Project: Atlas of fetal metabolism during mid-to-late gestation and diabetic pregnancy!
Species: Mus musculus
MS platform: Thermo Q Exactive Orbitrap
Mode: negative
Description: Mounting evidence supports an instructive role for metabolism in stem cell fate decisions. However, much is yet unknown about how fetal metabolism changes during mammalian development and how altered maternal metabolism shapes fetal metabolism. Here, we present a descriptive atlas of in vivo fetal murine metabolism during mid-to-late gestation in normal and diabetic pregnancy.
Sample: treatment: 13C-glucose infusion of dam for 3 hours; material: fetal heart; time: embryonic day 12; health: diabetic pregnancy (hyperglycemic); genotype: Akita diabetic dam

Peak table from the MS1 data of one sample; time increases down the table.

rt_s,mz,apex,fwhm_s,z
19,182.992,5.5e4,27,-
19,166.078,2.1e4,27,-
23,182.897,4.5e4,14,-
32,228.124,8.2e3,64,-
36,166.111,1.3e4,20,-
43,182.894,1.1e4,17,-
46,422.170,7.6e3,34,-
53,166.031,2.8e4,57,-
53,182.944,2.3e4,37,-
56,182.978,3.2e4,34,-
56,184.942,8.0e3,37,-
60,167.052,2.6e4,41,-
60,182.947,2.5e4,44,-
60,182.980,2.4e4,57,-
63,183.030,4.4e4,57,-
63,166.068,1.2e4,37,-
63,184.977,9.4e3,37,-
63,343.062,8.7e3,64,-
63,155.033,8.7e3,13,-
66,213.014,8.3e3,57,-
66,223.132,8.2e3,47,-
70,166.110,1.9e4,20,-
70,258.920,8.3e3,61,-
73,182.997,2.3e4,17,-
86,766.534,2.0e5,20,-
88,326.647,2.0e5,17,-
91,418.316,2.0e5,28,-
91,77.477,1.4e5,22,-
94,564.533,2.1e5,17,-
94,70.317,1.9e5,22,-
97,269.174,1.9e5,19,-
99,252.232,2.2e5,17,-
99,339.264,1.9e5,17,-
102,119.048,1.9e5,19,-
105,330.263,2.1e5,11,-
105,346.214,1.8e5,19,-
105,139.111,1.7e5,17,-
108,350.245,1.9e5,11,-
110,257.138,1.7e5,19,-
110,245.138,1.3e5,11,-
110,892.567,1.1e5,19,-
113,344.242,2.2e5,14,-
113,239.139,1.6e5,209,-
113,238.126,1.5e5,26,-
113,198.148,1.4e5,14,-
113,747.513,1.2e5,20,-
113,871.586,1.2e5,19,-
116,189.112,2.2e5,14,-
116,267.086,2.2e5,11,-
116,183.101,2.0e5,19,-
116,197.080,1.9e5,8,-
116,213.075,1.9e5,14,-
116,217.107,1.8e5,14,-
116,288.090,1.8e5,17,-
116,816.536,1.8e5,17,-
116,205.107,1.7e5,11,-
116,240.123,1.6e5,8,-
116,239.091,1.5e5,17,-
116,215.091,1.5e5,14,-
116,243.122,1.5e5,14,-
116,238.107,1.2e5,17,-
116,259.117,1.0e5,14,-
116,167.070,9.2e4,11,-
119,215.127,2.2e5,19,-
119,200.141,1.7e5,8,-
119,201.075,1.5e5,38,-
119,243.086,1.0e5,17,-
119,172.096,1.0e5,89,-
122,171.010,1.9e5,17,-
122,182.935,8.9e4,66,-
124,144.044,1.9e5,12,-
124,188.091,1.5e5,39,-
124,208.027,8.5e4,21,-
124,189.075,5.8e4,12,-
128,184.060,9.6e4,61,-
128,207.122,4.8e4,24,-
128,271.094,4.8e4,46,-
131,103.075,2.1e5,21,-
131,206.021,1.7e5,24,-
131,242.006,1.6e5,18,-
131,216.984,1.4e5,15,-
131,170.081,1.2e5,49,-
131,183.028,7.4e4,18,-
133,139.005,9.3e4,33,-
136,134.045,2.0e5,40,-
136,221.081,1.2e5,40,-
136,204.032,1.1e5,30,-
136,479.335,8.2e4,22,-
136,180.028,4.8e4,15,-
136,76.030,3.5e4,34,-
139,93.033,1.9e5,43,-
139,361.044,1.8e5,52,-
139,118.039,1.5e5,19,-
139,108.020,9.2e4,31,-
139,171.112,8.7e4,30,-
139,217.070,7.7e4,27,-
139,111.044,4.3e4,52,-
142,120.020,1.1e5,31,-
142,296.081,5.1e4,18,-
142,167.052,3.9e4,19,-
